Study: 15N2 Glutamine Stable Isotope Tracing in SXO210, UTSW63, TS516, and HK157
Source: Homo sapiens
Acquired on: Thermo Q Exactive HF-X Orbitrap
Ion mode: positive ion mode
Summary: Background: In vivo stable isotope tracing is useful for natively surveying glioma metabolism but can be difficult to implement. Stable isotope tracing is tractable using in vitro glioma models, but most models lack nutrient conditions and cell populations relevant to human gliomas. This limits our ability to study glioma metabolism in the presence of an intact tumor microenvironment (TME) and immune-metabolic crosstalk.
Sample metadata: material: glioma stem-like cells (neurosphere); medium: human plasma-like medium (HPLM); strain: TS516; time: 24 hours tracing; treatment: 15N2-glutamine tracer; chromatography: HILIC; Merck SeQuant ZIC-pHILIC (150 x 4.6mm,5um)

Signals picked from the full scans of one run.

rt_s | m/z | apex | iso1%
252 | 246.170 | 1.1e7 | 10
252 | 75.055 | 2.4e6 | -
253 | 89.071 | 1.7e6 | -
253 | 230.247 | 5.8e5 | 11
253 | 171.149 | 5.7e5 | -
256 | 114.091 | 5.8e5 | -
259 | 136.062 | 2.4e6 | -
263 | 118.086 | 1.7e6 | -
265 | 134.117 | 2.1e6 | 5
266 | 136.062 | 1.0e7 | 3
266 | 269.101 | 4.4e5 | 7
267 | 268.104 | 4.1e7 | 10
270 | 233.157 | 2.9e6 | -
270 | 297.141 | 7.6e5 | 10
270 | 275.159 | 5.1e5 | 12
271 | 136.062 | 5.7e6 | -
271 | 114.066 | 3.0e6 | -
271 | 257.149 | 5.9e5 | 10
272 | 75.055 | 2.0e6 | -
272 | 83.060 | 1.6e6 | -
272 | 85.028 | 6.3e5 | -
273 | 232.154 | 3.8e7 | -
274 | 114.066 | 3.8e7 | 0
274 | 210.109 | 6.5e5 | 10
274 | 170.117 | 4.6e5 | 6
277 | 136.048 | 1.7e6 | -
277 | 112.050 | 5.1e5 | -
278 | 114.066 | 4.8e7 | 0
278 | 115.069 | 1.8e6 | 6
278 | 152.022 | 1.2e6 | -
278 | 227.124 | 1.1e6 | 6
278 | 141.113 | 9.6e5 | -
279 | 171.149 | 5.6e5 | -
279 | 144.927 | 4.2e5 | -
281 | 171.112 | 4.9e5 | -
284 | 137.046 | 1.7e6 | -
285 | 222.116 | 9.9e6 | 6
285 | 260.071 | 1.3e6 | 6
285 | 244.097 | 1.3e6 | 7
285 | 141.113 | 1.1e6 | -
285 | 253.044 | 8.6e5 | -
285 | 126.066 | 8.5e5 | 3
286 | 118.086 | 2.2e6 | -
287 | 137.046 | 8.8e6 | -
287 | 130.159 | 3.3e6 | -
287 | 269.017 | 1.4e6 | -
287 | 114.091 | 4.7e5 | 6
289 | 291.048 | 4.4e6 | 5
289 | 275.074 | 2.6e6 | 6
289 | 159.027 | 4.5e5 | -
291 | 74.097 | 4.2e5 | -
295 | 130.159 | 4.5e6 | 5
295 | 175.001 | 2.3e6 | -
296 | 137.046 | 8.8e6 | 3
296 | 146.027 | 3.7e6 | 2
296 | 159.027 | 2.8e6 | 2
296 | 170.128 | 1.2e6 | -
298 | 160.901 | 5.4e5 | -
300 | 118.086 | 2.3e6 | -
300 | 102.128 | 2.1e6 | -
300 | 78.955 | 3.7e5 | -
301 | 218.138 | 5.5e6 | 6
301 | 75.055 | 1.2e6 | -
302 | 170.128 | 1.5e6 | -
303 | 271.074 | 1.2e6 | 7
303 | 234.076 | 6.1e5 | -
306 | 102.128 | 2.2e6 | 4
306 | 78.955 | 4.4e5 | -
307 | 88.075 | 5.8e5 | -
309 | 171.149 | 6.9e5 | -
311 | 112.051 | 2.5e6 | -
311 | 198.160 | 5.0e5 | 12
314 | 118.122 | 9.7e5 | 5
315 | 112.050 | 2.4e7 | 2
316 | 83.060 | 1.2e6 | -
316 | 171.149 | 6.3e5 | -
318 | 112.050 | 2.6e7 | 2
318 | 266.053 | 2.4e6 | 7
318 | 250.079 | 2.1e6 | 6
318 | 228.097 | 1.4e6 | 7
318 | 455.186 | 4.4e5 | 18
319 | 88.112 | 8.3e5 | -
322 | 157.133 | 4.2e6 | 4
322 | 128.953 | 1.2e6 | -
323 | 160.901 | 1.3e6 | -
323 | 83.060 | 1.2e6 | -
325 | 146.117 | 4.1e6 | 3
325 | 88.112 | 2.6e6 | 3
325 | 144.927 | 2.3e6 | -
325 | 75.055 | 5.1e5 | -
325 | 87.044 | 4.0e5 | -
325 | 184.144 | 4.0e5 | -
327 | 88.112 | 2.5e6 | 3
327 | 111.091 | 5.3e5 | -
330 | 94.929 | 3.7e5 | -
332 | 120.081 | 9.7e6 | 5
332 | 103.054 | 9.6e5 | 6
332 | 210.049 | 6.1e5 | 7
333 | 166.086 | 1.5e7 | 6
334 | 118.086 | 8.9e6 | -
